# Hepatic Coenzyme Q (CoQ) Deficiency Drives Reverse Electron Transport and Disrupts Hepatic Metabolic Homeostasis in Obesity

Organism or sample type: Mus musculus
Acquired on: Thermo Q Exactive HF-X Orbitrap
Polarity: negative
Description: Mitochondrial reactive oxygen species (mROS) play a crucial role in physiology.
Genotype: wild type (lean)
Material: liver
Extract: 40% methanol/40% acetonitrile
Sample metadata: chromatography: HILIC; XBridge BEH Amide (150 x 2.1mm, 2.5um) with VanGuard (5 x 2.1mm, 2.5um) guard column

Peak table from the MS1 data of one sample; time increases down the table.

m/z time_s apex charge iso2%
111.020 129 1.4e5 - -
181.010 129 1.2e5 - -
246.981 129 8.8e4 - -
287.089 129 8.4e4 - -
374.993 129 7.1e4 1 -
117.929 129 6.9e4 - -
236.759 129 5.7e4 - -
263.044 129 5.4e4 - -
530.280 129 4.6e4 - -
95.980 129 4.4e4 - -
328.985 129 4.0e4 - -
127.001 129 3.9e4 - -
404.971 129 3.7e4 - -
254.961 129 2.6e4 - -
195.906 129 2.5e4 - -
188.940 129 2.3e4 - -
414.985 129 2.1e4 - -
444.963 129 1.9e4 - -
194.906 130 1.8e5 - -
178.945 130 4.6e4 - -
210.898 130 3.3e4 - -
134.838 130 2.7e4 - -
142.996 130 2.6e4 - -
387.026 130 2.5e4 - -
108.022 130 2.5e4 - -
236.953 130 2.4e4 - -
428.932 130 1.9e4 - -
170.083 130 1.9e4 - -
201.855 130 1.8e4 - -
405.265 131 2.5e4 - -
467.302 133 7.1e4 1 -
414.097 134 9.6e4 1 38
383.863 134 3.8e4 - -
113.022 134 3.5e4 - -
185.007 134 3.5e4 - -
193.036 134 2.5e4 - -
456.996 134 2.5e4 - -
145.051 134 2.0e4 - -
103.004 136 2.1e5 - -
165.006 136 8.7e4 - -
298.926 136 6.5e4 - -
178.051 136 5.6e4 - -
154.026 136 5.1e4 - -
140.986 136 3.8e4 - -
198.029 136 3.7e4 - -
149.028 136 2.5e4 - -
294.047 137 1.4e5 - -
496.100 137 6.6e4 - -
570.107 137 5.3e4 - -
165.020 137 2.6e4 - -
212.835 137 2.2e4 - -
216.945 137 1.9e4 - -
157.051 137 1.9e4 - -
268.851 137 1.8e4 - -
603.160 138 2.0e5 1 -
158.082 138 1.9e5 1 -
180.924 138 1.2e5 - -
364.125 138 7.2e4 - -
182.922 138 5.6e4 - -
130.087 138 5.4e4 - -
122.976 138 4.8e4 - -
275.052 138 4.5e4 - -
346.115 138 4.4e4 - -
516.102 138 3.8e4 - -
576.123 138 3.6e4 - -
236.879 138 3.4e4 - -
118.015 138 3.1e4 - -
84.009 138 2.8e4 - -
252.970 138 2.8e4 - -
238.878 138 2.8e4 - -
434.099 138 2.7e4 - -
184.919 138 2.4e4 - -
498.097 138 2.4e4 - -
364.052 139 2.1e5 1 -
253.032 139 7.7e4 - -
381.079 139 5.7e4 1 -
115.004 139 5.4e4 - -
382.063 139 4.9e4 - -
130.015 139 4.2e4 - -
413.057 139 3.0e4 - -
337.016 139 2.3e4 - -
127.004 139 2.0e4 - -
236.005 141 1.7e5 1 -
365.036 141 1.7e5 - -
85.030 141 1.6e5 - -
87.009 141 1.5e5 - -
83.014 141 1.0e5 - -
276.036 141 9.3e4 - -
258.026 141 6.9e4 - -
383.047 141 5.6e4 - -
101.025 141 4.8e4 - -
182.922 141 4.7e4 - -
250.064 141 4.3e4 - -
250.057 141 4.1e4 - -
350.110 141 2.7e4 - -
181.012 141 2.3e4 - -
217.062 141 1.8e4 - -
221.031 142 8.1e4 - -
407.281 142 6.4e4 1 -
177.041 142 6.4e4 - -
175.025 142 5.4e4 - -
322.968 142 4.8e4 - -
141.048 142 4.0e4 - -
255.012 142 3.7e4 - -
286.974 142 3.6e4 - -
291.945 142 3.5e4 - -
194.991 142 3.0e4 - -
272.039 142 2.6e4 - -
99.045 142 2.5e4 - -
162.960 142 2.5e4 - -
270.908 142 2.4e4 - -
332.099 142 2.2e4 - -
252.061 142 2.1e4 - -
288.951 142 1.8e4 - -
234.762 143 2.0e5 - -
428.112 143 1.2e5 1 31
236.759 143 6.5e4 - -
251.839 143 2.1e4 - -
181.051 145 2.2e5 1 -
112.923 145 1.7e5 - -
204.971 145 7.8e4 - -
178.945 145 5.3e4 - -
373.078 145 4.8e4 - -
280.957 145 3.1e4 - -
355.067 145 2.9e4 - -
352.946 145 2.8e4 - -
228.932 145 2.5e4 - -
310.935 145 2.5e4 - -
168.913 145 2.1e4 - -
499.307 145 2.1e4 - -
263.013 146 4.0e4 - -
486.974 146 2.1e4 - -
236.049 148 9.7e4 1 38
156.067 148 3.5e4 - -
166.018 148 2.3e4 - -
227.016 149 1.1e5 - -
157.873 149 7.6e4 - -
190.055 149 3.0e4 - -
231.946 149 2.7e4 - -
245.007 149 2.4e4 - -
393.265 149 2.2e4 - -
159.870 150 3.5e4 - -
222.937 150 2.5e4 - -
198.893 150 1.9e4 - -
356.965 150 1.9e4 - -
170.024 150 1.8e4 - -
314.955 150 1.8e4 - -
132.900 151 5.0e4 - -
378.242 151 3.0e4 - -
146.028 153 1.2e5 - -
226.802 154 2.1e4 - -
195.811 156 1.6e5 - -
266.090 156 9.8e4 - -
150.948 156 7.4e4 - -
274.962 156 4.4e4 - -
224.804 156 4.1e4 - -
137.036 156 3.9e4 - -
184.862 156 3.0e4 - -
250.835 156 2.7e4 - -
74.962 156 2.3e4 - -
266.865 156 2.2e4 - -
344.787 156 2.1e4 - -
308.793 156 2.0e4 - -
201.802 156 2.0e4 - -
250.917 156 2.0e4 - -
246.815 156 1.8e4 - -
308.876 156 1.8e4 - -
197.808 157 2.1e5 - -
199.805 157 1.0e5 - -
128.901 157 9.8e4 - -
136.893 157 4.1e4 - -
175.826 157 3.9e4 - -
286.829 157 3.3e4 - -
186.860 157 3.3e4 - -
175.014 157 2.8e4 - -
284.832 157 2.4e4 - -
242.821 157 2.2e4 - -
324.763 157 2.0e4 - -
288.826 157 2.0e4 - -
152.945 157 1.9e4 - -
124.988 158 9.7e4 - -
98.967 158 9.4e4 - -
303.084 158 6.0e4 - -
132.896 158 5.3e4 - -
153.869 158 4.9e4 - -
326.760 158 3.9e4 - -
155.866 158 3.6e4 - -
228.870 158 2.9e4 - -
244.818 158 2.4e4 - -
226.933 158 2.2e4 - -
214.833 158 1.9e4 - -
110.025 158 1.8e4 - -
116.973 160 2.2e5 - -
152.884 160 1.9e5 - -
191.020 160 1.8e5 1 -
150.887 160 1.8e5 - -
266.804 160 1.7e5 - -
164.838 160 1.6e5 - -
126.904 160 1.6e5 - -
168.832 160 1.4e5 - -
270.798 160 1.4e5 - -
259.023 160 1.2e5 - -
320.743 160 1.1e5 - -
210.843 160 8.8e4 - -
112.052 160 8.5e4 - -
266.778 160 8.0e4 - -
322.740 160 7.7e4 - -
118.970 160 7.3e4 - -
318.746 160 6.3e4 - -
241.012 160 5.6e4 - -
212.840 160 5.4e4 - -
272.795 160 5.2e4 - -
111.020 160 4.5e4 - -
159.845 160 4.5e4 - -
176.039 160 4.4e4 - -
328.757 160 4.2e4 - -
161.842 160 4.0e4 - -
324.737 160 4.0e4 - -
380.698 160 3.4e4 - -
130.958 160 3.4e4 - -
436.660 160 3.3e4 - -
438.657 160 3.2e4 - -
378.702 160 3.2e4 - -
173.005 160 2.9e4 - -
155.911 160 2.9e4 - -
132.784 160 2.8e4 - -
376.704 160 2.5e4 - -
440.654 160 2.1e4 - -
444.674 160 2.1e4 - -
554.574 160 2.0e4 - -
490.599 160 2.0e4 - -
284.775 160 2.0e4 - -
494.619 160 2.0e4 - -
200.120 160 1.9e4 - -
556.572 160 1.9e4 - -
280.036 160 1.9e4 - -
498.613 160 1.8e4 - -
382.695 160 1.8e4 - -
206.823 161 1.3e5 - -
221.031 161 8.2e4 - -
256.767 161 6.9e4 - -
154.881 161 5.4e4 - -
316.723 161 4.7e4 - -
254.770 161 4.3e4 - -
172.908 161 2.6e4 - -
132.952 161 2.3e4 - -
103.004 161 2.2e4 - -
178.018 161 2.0e4 - -
278.758 161 1.9e4 - -
330.754 161 1.9e4 - -
245.013 163 1.3e5 - -
296.617 163 5.4e4 2 -
314.726 163 5.4e4 - -
411.108 163 3.2e4 - -
413.088 163 2.8e4 - -
594.242 163 2.3e4 - -
308.099 163 2.2e4 - -
198.935 163 2.1e4 - -
132.886 164 2.1e5 - -
170.911 164 1.6e5 - -
210.932 164 1.2e5 - -
142.973 164 9.0e4 - -
140.976 164 8.5e4 - -
72.943 164 7.3e4 - -
70.946 164 7.2e4 - -
330.919 164 6.2e4 1 55
150.861 164 5.8e4 - -
327.072 164 4.6e4 - -
134.837 164 4.6e4 - -
195.976 164 4.5e4 - -
193.979 164 4.0e4 - -
108.902 164 3.4e4 - -
200.932 164 3.4e4 - -
87.973 164 3.3e4 - -
232.925 164 3.3e4 - -
209.934 164 3.1e4 - -
258.921 164 3.0e4 - -
110.899 164 2.8e4 - -
312.908 164 2.8e4 - -
198.955 164 2.7e4 - -
123.949 164 2.7e4 - -
152.857 164 2.4e4 - -
89.970 164 2.3e4 - -
220.971 164 2.3e4 - -
197.973 164 2.3e4 - -
170.830 164 2.2e4 - -
244.023 164 2.1e4 - -
160.842 165 7.4e4 - -
286.912 165 5.1e4 - -
132.840 165 4.1e4 - -
144.067 166 1.2e5 - -
261.020 166 4.5e4 - -
434.078 166 4.1e4 - -
492.596 166 1.9e4 - -
126.904 168 1.3e5 - -
281.055 168 2.8e4 - -
134.808 168 2.3e4 - -
119.947 170 2.8e4 - -
163.908 170 2.1e4 - -
132.812 170 2.1e4 - -
276.959 170 1.8e4 - -
156.991 171 7.8e4 - -
227.794 171 6.5e4 - -
152.002 171 5.9e4 - -
274.962 171 4.3e4 - -
157.871 171 3.6e4 - -
141.980 171 3.5e4 - -
198.892 171 2.1e4 - -
314.954 171 2.1e4 - -
232.951 171 2.0e4 - -
356.965 171 2.0e4 - -
132.924 171 1.8e4 - -
157.873 172 8.4e4 - -
209.095 172 3.4e4 - -
222.937 172 1.9e4 - -
298.923 172 1.9e4 - -
112.988 173 9.8e4 - -
159.870 173 3.5e4 - -
456.060 173 3.3e4 - -
351.218 173 2.4e4 - -
161.009 173 2.3e4 - -
214.013 173 2.2e4 - -
480.105 175 1.1e5 1 35
214.996 175 9.8e4 - -
511.255 175 3.5e4 - -
221.031 175 3.4e4 - -
556.091 175 3.0e4 - -
122.976 175 2.6e4 - -
126.987 175 2.3e4 - -
239.040 176 1.9e5 - -
300.040 176 1.4e5 1 -
193.014 176 8.1e4 - -
337.063 176 6.8e4 - -
315.026 176 6.7e4 - -
397.029 176 4.5e4 - -
158.034 176 4.2e4 - -
321.043 176 4.0e4 - -
261.022 176 3.6e4 - -
194.046 176 3.1e4 - -
337.008 176 2.7e4 - -
140.010 176 2.6e4 - -
284.983 176 2.1e4 - -
296.999 176 2.0e4 - -
179.019 176 1.9e4 - -
343.025 176 1.9e4 - -
134.895 178 9.4e4 - -
204.971 178 4.4e4 - -
132.841 178 3.8e4 - -
134.838 178 3.6e4 - -
180.943 178 2.4e4 - -
254.016 181 7.8e4 - -
290.945 181 4.9e4 - -
236.005 182 2.8e4 - -
216.982 182 1.8e4 - -
204.971 183 7.2e4 - -
140.987 185 3.5e4 - -
181.917 185 2.6e4 - -
346.929 185 2.6e4 - -
233.031 186 3.9e4 - -
444.963 186 2.1e4 - -
252.970 186 2.0e4 - -
374.993 187 6.0e4 - -
141.047 187 4.0e4 - -
251.839 187 2.2e4 - -
280.957 189 3.2e4 - -
182.922 189 3.2e4 - -
254.961 189 2.9e4 - -
162.960 189 2.3e4 - -
456.996 189 2.0e4 - -
144.976 189 1.9e4 - -
181.010 190 1.2e5 1 -
332.982 190 1.9e4 - -
99.007 191 2.1e5 - -
349.202 191 6.4e4 1 -
322.968 191 5.6e4 - -
132.982 191 5.5e4 - -
140.986 191 4.1e4 - -
181.917 191 3.3e4 - -
428.932 191 1.9e4 - -
236.759 193 1.7e5 - -
158.911 193 1.5e5 - -
249.841 193 1.3e5 - -
103.957 193 1.1e5 - -
114.921 193 9.7e4 - -
176.984 193 7.6e4 - -
160.908 193 6.5e4 - -
270.943 193 3.9e4 - -
421.002 193 3.4e4 - -
116.918 193 3.2e4 - -
238.757 193 3.2e4 - -
188.940 193 2.7e4 - -
352.946 193 2.6e4 - -
486.974 193 2.4e4 - -
100.986 193 2.2e4 - -
143.916 193 1.8e4 - -
178.945 194 1.1e5 - -
204.971 194 7.6e4 - -
114.920 194 6.4e4 - -
180.943 194 3.8e4 - -
179.038 194 3.7e4 - -
